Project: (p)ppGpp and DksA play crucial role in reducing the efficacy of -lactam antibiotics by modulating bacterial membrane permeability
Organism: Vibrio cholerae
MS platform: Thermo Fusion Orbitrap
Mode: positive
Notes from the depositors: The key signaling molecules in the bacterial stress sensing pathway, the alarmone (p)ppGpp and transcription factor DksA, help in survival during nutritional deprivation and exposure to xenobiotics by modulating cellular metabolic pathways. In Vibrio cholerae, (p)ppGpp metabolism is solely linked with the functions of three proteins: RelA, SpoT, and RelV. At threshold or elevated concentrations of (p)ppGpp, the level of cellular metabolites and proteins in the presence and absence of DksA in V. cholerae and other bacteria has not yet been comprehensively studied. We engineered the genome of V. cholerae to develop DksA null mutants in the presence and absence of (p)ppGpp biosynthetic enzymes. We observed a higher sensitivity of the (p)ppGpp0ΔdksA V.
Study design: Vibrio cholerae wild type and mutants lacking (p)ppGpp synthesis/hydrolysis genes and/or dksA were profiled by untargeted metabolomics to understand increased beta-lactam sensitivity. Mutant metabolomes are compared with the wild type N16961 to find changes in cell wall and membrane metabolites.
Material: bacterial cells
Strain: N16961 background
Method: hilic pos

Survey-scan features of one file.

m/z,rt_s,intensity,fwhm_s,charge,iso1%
128.071,348,7.8e3,20,-,-
400.671,348,7.4e3,11,-,-
537.166,348,6.7e3,21,-,-
204.928,348,6.5e3,9,-,-
497.598,348,5.8e3,12,-,-
314.988,349,2.8e4,20,-,-
129.139,349,2.3e4,32,-,-
251.967,349,2.1e4,11,-,-
199.039,349,1.7e4,46,-,-
323.099,349,1.7e4,11,-,-
195.121,349,1.6e4,50,-,-
169.037,349,1.4e4,62,-,-
184.045,349,1.3e4,36,-,-
280.097,349,1.3e4,133,-,-
289.923,349,1.1e4,9,-,-
183.061,349,9.4e3,46,-,-
162.900,349,8.8e3,21,-,-
235.993,349,8.1e3,9,-,-
168.862,349,7.9e3,30,-,-
528.303,349,7.8e3,9,-,-
124.923,349,6.9e3,43,-,-
209.176,349,6.7e3,36,-,-
256.264,349,6.3e3,20,-,-
209.128,351,3.2e4,9,-,-
362.192,351,1.4e4,18,-,-
96.928,351,1.2e4,23,-,-
243.134,351,1.1e4,14,-,-
300.202,351,9.2e3,68,-,-
292.220,351,8.9e3,193,-,-
324.741,351,6.8e3,12,-,-
98.071,351,6.7e3,25,-,-
490.251,351,5.9e3,11,-,-
160.901,353,4.7e4,23,-,-
335.004,353,3.0e4,9,-,-
348.177,353,2.4e4,12,-,-
332.182,353,2.4e4,14,-,-
382.785,353,1.8e4,9,-,-
472.692,353,1.4e4,9,-,-
78.956,353,1.4e4,21,-,-
260.186,353,1.3e4,7,-,-
470.694,353,1.2e4,9,-,-
405.198,353,1.0e4,9,-,-
546.624,353,7.7e3,9,-,-
255.243,353,5.9e3,11,-,-
604.583,353,5.8e3,9,-,-
326.738,353,5.7e3,14,-,-
94.930,355,7.3e4,23,-,-
259.092,355,4.7e4,9,-,-
130.098,355,2.0e4,19,-,-
337.056,355,1.3e4,9,-,-
279.101,355,1.1e4,9,-,-
530.650,355,1.0e4,9,-,-
71.086,355,1.0e4,73,-,-
389.203,355,1.0e4,12,-,-
276.253,355,8.9e3,46,-,-
144.927,355,8.8e3,21,-,-
303.166,355,8.4e3,18,-,-
208.982,355,6.4e3,11,-,-
250.808,355,6.3e3,14,-,-
293.175,355,6.3e3,18,-,-
232.923,356,7.2e4,11,-,-
223.119,356,6.7e4,16,1,12
786.165,356,5.0e4,7,-,-
284.873,356,3.9e4,11,-,-
318.166,356,2.4e4,23,-,-
250.895,356,2.0e4,11,-,-
380.788,356,2.0e4,9,-,-
456.718,356,1.8e4,9,-,-
375.188,356,1.7e4,12,-,-
299.100,356,1.5e4,11,-,-
824.120,356,1.5e4,7,-,-
454.720,356,1.2e4,9,-,-
248.186,356,1.0e4,14,-,-
250.165,356,8.9e3,9,-,-
440.743,356,7.3e3,9,-,-
213.087,356,6.8e3,11,-,-
194.967,358,8.2e4,9,-,-
143.082,358,8.1e4,9,-,-
382.918,358,5.4e4,5,-,-
420.874,358,4.9e4,5,-,-
404.900,358,4.3e4,5,-,-
163.071,358,3.3e4,7,-,-
212.939,358,2.8e4,7,-,-
392.968,358,2.8e4,9,-,-
366.944,358,2.8e4,5,-,-
806.078,358,2.2e4,7,-,-
359.007,358,2.0e4,11,-,-
394.964,358,1.6e4,7,-,-
390.988,358,1.3e4,7,-,-
218.114,358,1.2e4,18,-,-
334.161,358,1.2e4,18,-,-
392.985,358,1.1e4,7,-,-
214.002,358,8.0e3,11,-,-
276.108,360,9.8e4,7,-,-
355.011,360,6.5e4,12,-,-
401.061,360,4.5e4,7,-,-
357.008,360,4.0e4,11,-,-
220.082,360,2.2e4,11,-,-
439.017,360,1.7e4,7,-,-
344.091,360,1.7e4,11,-,-
358.197,360,1.5e4,11,-,-
236.149,360,1.4e4,14,-,-
190.107,360,9.0e3,7,-,-
560.079,362,9.6e4,9,-,-
827.163,362,6.8e4,7,-,-
923.461,362,6.0e4,9,2,65
377.033,362,5.1e4,9,-,-
756.022,362,5.1e4,7,-,-
615.973,362,4.8e4,5,-,-
380.112,362,4.8e4,11,-,-
923.712,362,4.5e4,7,-,-
414.989,362,4.1e4,7,-,-
256.069,362,3.5e4,11,-,-
598.035,362,2.6e4,7,-,-
697.137,362,2.5e4,7,-,-
347.145,362,2.4e4,7,-,-
250.092,362,2.4e4,9,-,-
740.048,362,2.4e4,7,-,-
206.067,362,2.2e4,202,-,-
432.961,362,2.0e4,7,-,-
418.068,362,2.0e4,7,-,-
371.017,362,1.8e4,7,-,-
369.117,362,1.6e4,7,-,-
208.118,362,1.5e4,7,-,-
356.122,362,1.4e4,9,-,-
376.102,362,1.3e4,18,-,-
222.112,362,1.3e4,67,-,-
320.145,362,9.7e3,12,-,-
625.115,364,9.3e4,7,1,18
668.027,364,9.0e4,7,-,-
285.085,364,9.0e4,7,-,-
355.051,364,8.7e4,9,-,-
719.309,364,7.4e4,7,-,-
525.183,364,6.8e4,7,-,-
359.265,364,6.3e4,9,-,-
333.061,364,6.2e4,9,-,-
630.071,364,6.1e4,7,-,-
480.114,364,6.0e4,9,-,-
375.115,364,5.4e4,7,-,-
721.957,364,4.8e4,7,-,-
469.277,364,4.5e4,25,-,-
757.265,364,4.5e4,7,-,-
192.024,364,4.2e4,9,-,-
648.273,364,3.2e4,7,-,-
193.118,364,3.2e4,7,-,-
286.080,364,3.1e4,9,-,-
242.054,364,3.1e4,9,-,-
189.123,364,3.0e4,9,-,-
174.076,364,2.7e4,7,-,-
384.188,364,2.7e4,12,-,-
192.159,364,2.6e4,7,-,-
373.024,364,2.5e4,7,-,-
288.156,364,2.3e4,9,-,-
518.070,364,2.2e4,7,-,-
307.044,364,1.5e4,18,-,-
180.077,364,1.4e4,11,-,-
290.943,364,1.4e4,7,-,-
275.124,364,1.3e4,11,-,-
314.217,364,1.2e4,76,-,-
495.068,364,1.2e4,7,-,-
151.097,364,1.1e4,85,-,-
100.076,364,1.1e4,19,-,-
147.583,365,8.4e4,9,-,-
148.540,365,8.3e4,9,-,-
457.112,365,7.5e4,11,-,-
131.034,365,7.4e4,11,-,-
295.114,365,5.8e4,7,-,-
275.135,365,5.6e4,9,-,-
327.107,365,5.0e4,9,-,-
290.135,365,4.5e4,9,-,-
227.034,365,3.8e4,11,-,-
563.139,365,3.5e4,7,-,-
691.102,365,3.4e4,7,-,-
328.091,365,2.9e4,9,-,-
344.182,365,2.9e4,7,-,-
206.102,365,2.9e4,9,-,-
131.047,365,2.6e4,7,-,-
117.066,365,2.4e4,9,-,-
177.087,365,2.4e4,7,-,-
277.140,365,2.3e4,7,-,-
370.172,365,2.3e4,7,-,-
164.092,365,2.3e4,14,-,-
316.150,365,2.2e4,12,-,-
258.145,365,2.2e4,11,-,-
134.081,365,2.0e4,11,-,-
445.120,365,1.6e4,76,-,-
370.113,365,1.5e4,7,-,-
168.102,365,1.4e4,11,-,-
339.078,365,1.3e4,7,-,-
358.101,365,1.1e4,7,-,-
290.269,365,1.1e4,14,-,-
136.105,365,9.2e3,55,-,-
300.059,367,9.8e4,7,-,-
880.190,367,9.5e4,7,-,-
605.018,367,8.8e4,7,-,-
148.038,367,8.3e4,11,-,-
231.097,367,6.9e4,7,-,-
405.010,367,6.8e4,9,-,-
157.061,367,6.1e4,9,-,-
148.082,367,5.7e4,9,-,-
262.103,367,5.5e4,7,-,-
476.188,367,5.4e4,5,-,-
146.081,367,4.5e4,9,-,-
308.243,367,4.1e4,260,-,-
846.313,367,3.5e4,7,-,-
162.112,367,3.4e4,11,-,-
315.109,367,3.3e4,11,-,-
85.029,367,3.0e4,9,-,-
213.098,367,2.5e4,9,-,-
257.054,367,2.3e4,14,-,-
240.098,367,2.3e4,7,-,-
132.077,367,1.8e4,7,-,-
299.075,367,1.8e4,7,-,-
201.087,367,1.2e4,9,-,-
195.113,367,1.1e4,11,-,-
302.135,367,9.5e3,14,-,-
98.060,367,8.3e3,18,-,-
162.076,369,9.1e4,9,-,-
314.075,369,9.0e4,7,-,-
253.130,369,8.3e4,14,-,-
276.119,369,8.0e4,9,-,-
728.227,369,7.1e4,9,1,33
213.123,369,6.3e4,18,-,-
332.076,369,4.7e4,9,-,-
134.045,369,4.7e4,11,-,-
472.096,369,3.0e4,7,-,-
422.036,369,2.8e4,12,-,-
313.091,369,2.8e4,14,-,-
431.926,369,1.9e4,7,-,-
285.098,369,1.8e4,12,-,-
284.135,369,1.4e4,11,-,-
233.113,369,1.3e4,11,-,-
462.112,371,8.7e4,9,-,-
344.086,371,7.9e4,7,-,-
246.917,371,7.8e4,14,-,-
449.117,371,5.9e4,7,-,-
382.172,371,5.0e4,9,-,-
730.243,371,5.0e4,7,-,-
74.060,371,4.5e4,60,-,-
288.167,371,4.4e4,7,-,-
386.026,371,3.7e4,11,-,-
291.119,371,3.6e4,9,-,-
620.100,371,3.5e4,7,-,-
230.943,371,3.2e4,12,-,-
737.320,371,3.2e4,7,-,-
666.283,371,2.7e4,7,-,-
418.931,371,2.6e4,7,-,-
210.977,371,2.5e4,11,-,-
144.066,371,2.3e4,14,-,-
378.080,371,2.3e4,11,-,-
257.074,371,2.3e4,9,-,-
299.064,371,2.2e4,7,-,-
248.915,371,1.9e4,12,-,-
158.081,371,1.5e4,27,-,-
194.102,371,1.3e4,25,-,-
219.098,372,9.4e4,9,-,-
285.119,372,8.9e4,9,1,11
247.094,372,7.4e4,21,-,-
331.054,372,5.9e4,12,-,-
248.933,372,5.5e4,14,-,-
640.045,372,5.2e4,9,-,-
337.041,372,3.8e4,11,-,-
146.092,372,3.7e4,9,-,-
476.936,372,3.5e4,9,-,-
129.066,372,3.4e4,11,-,-
331.045,372,3.4e4,11,-,-
649.246,372,3.2e4,5,-,-
390.971,372,3.2e4,11,-,-
205.082,372,1.6e4,11,-,-
311.004,372,1.3e4,9,-,-
342.141,372,1.2e4,7,-,-
460.962,372,1.2e4,11,-,-
195.003,372,1.1e4,18,-,-
342.070,372,1.0e4,7,-,-
271.104,372,1.0e4,7,-,-
196.952,372,8.8e3,7,-,-
217.130,374,9.8e4,7,-,-
306.938,374,9.2e4,11,-,-
275.135,374,8.8e4,9,-,-
138.055,374,7.8e4,9,-,-
484.117,374,6.8e4,7,-,-
231.026,374,6.3e4,11,-,-
288.203,374,6.1e4,7,-,-
132.066,374,4.9e4,9,-,-
377.975,374,4.5e4,11,-,-
97.029,374,4.4e4,12,-,-
324.046,374,4.3e4,11,-,-
349.054,374,3.8e4,11,-,-
76.039,374,3.3e4,7,-,-
290.964,374,3.2e4,11,-,-
168.066,374,3.1e4,11,-,-
252.038,374,2.9e4,9,-,-
253.008,374,2.9e4,11,-,-
332.085,374,2.6e4,7,-,-
232.959,374,2.5e4,12,-,-
195.005,374,2.2e4,9,-,-
283.069,374,2.0e4,11,-,-
297.048,374,1.9e4,7,-,-
478.952,374,1.6e4,7,-,-
362.001,374,1.4e4,9,-,-
374.997,374,1.3e4,11,-,-
308.936,374,1.1e4,9,-,-
157.097,374,9.3e3,19,-,-
330.070,376,8.4e4,7,-,-
213.016,376,7.0e4,11,-,-
270.181,376,6.7e4,7,-,-
302.064,376,4.5e4,12,-,-
112.896,376,3.5e4,11,-,-
360.069,376,3.4e4,9,-,-
248.053,376,3.3e4,11,-,-
227.114,376,2.8e4,5,-,-
536.958,376,1.9e4,7,-,-
285.048,376,1.5e4,7,-,-
160.901,376,1.2e4,7,-,-
284.161,376,1.1e4,12,-,-
504.266,376,9.7e3,7,-,-
150.113,378,7.9e4,9,-,-
86.060,378,6.9e4,7,-,-
362.015,378,4.2e4,7,-,-
566.968,378,4.1e4,7,-,-
350.127,378,3.2e4,7,-,-
284.053,378,2.9e4,9,-,-
116.011,378,2.6e4,11,-,-
600.049,378,2.4e4,7,-,-
101.071,378,2.2e4,9,-,-
506.947,378,1.9e4,11,-,-
469.186,378,1.9e4,5,-,-
417.246,378,1.7e4,7,-,-
508.963,378,1.7e4,9,-,-
322.125,378,1.6e4,7,-,-
229.011,378,1.5e4,12,-,-
232.901,378,1.5e4,16,-,-
251.205,378,9.8e3,53,-,-
248.032,378,9.2e3,37,-,-
354.285,378,8.3e3,51,-,-
170.096,378,6.1e3,14,-,-
329.003,379,7.8e4,11,-,-
364.065,379,7.4e4,11,-,-
244.129,379,7.3e4,7,-,-
219.005,379,6.8e4,7,-,-
237.016,379,6.6e4,7,-,-
320.975,379,5.7e4,19,-,-
148.043,379,4.4e4,12,-,-
112.051,379,4.0e4,14,-,-
529.012,379,2.9e4,9,-,-
226.155,379,2.8e4,7,-,-
589.033,379,2.7e4,9,-,-
517.012,379,2.6e4,5,-,-
246.037,379,2.4e4,21,-,-
408.090,379,2.3e4,11,-,-
491.056,379,2.2e4,11,-,-
403.230,379,2.1e4,12,-,-
308.074,379,2.0e4,12,-,-
148.073,379,1.7e4,7,-,-
313.030,379,1.6e4,12,-,-
366.959,379,1.4e4,16,-,-
634.935,379,1.3e4,12,-,-
140.995,379,1.3e4,9,-,-
626.989,379,1.2e4,9,-,-
402.021,379,1.1e4,11,-,-
433.051,379,1.0e4,7,-,-
234.134,379,8.7e3,12,-,-
112.076,379,7.3e3,50,-,-
152.057,379,6.2e3,7,-,-
360.150,381,8.9e4,9,-,-
596.979,381,7.8e4,12,-,-
393.091,381,4.5e4,7,-,-
258.110,381,4.2e4,9,-,-
543.049,381,3.9e4,9,-,-
366.080,381,3.7e4,7,-,-
503.056,381,3.7e4,9,-,-
603.153,381,3.2e4,7,-,-
581.005,381,3.1e4,12,-,-
230.114,381,3.0e4,7,-,-
87.055,381,2.9e4,9,-,-
641.109,381,2.4e4,7,-,-
227.139,381,2.1e4,7,-,-
145.050,381,2.1e4,12,-,-
819.052,381,2.0e4,7,-,-
301.151,381,1.9e4,9,-,-
223.083,381,1.8e4,7,-,-
857.008,381,1.6e4,9,-,-
220.048,381,1.4e4,12,-,-
651.115,381,1.3e4,7,-,-
598.977,381,1.1e4,9,-,-
474.268,381,1.0e4,9,-,-
618.961,381,9.3e3,11,-,-
203.086,381,8.4e3,14,-,-
289.237,381,7.4e3,48,-,-
498.075,383,7.9e4,9,-,-
774.078,383,6.3e4,5,-,-
268.085,383,5.7e4,9,-,-
556.322,383,5.6e4,9,2,51
260.053,383,4.6e4,12,-,-
175.108,383,3.9e4,9,-,-
315.080,383,2.9e4,9,-,-
297.217,383,2.3e4,11,-,-
259.021,383,2.1e4,16,-,-
551.077,383,1.9e4,9,-,-
174.087,383,1.8e4,28,-,-
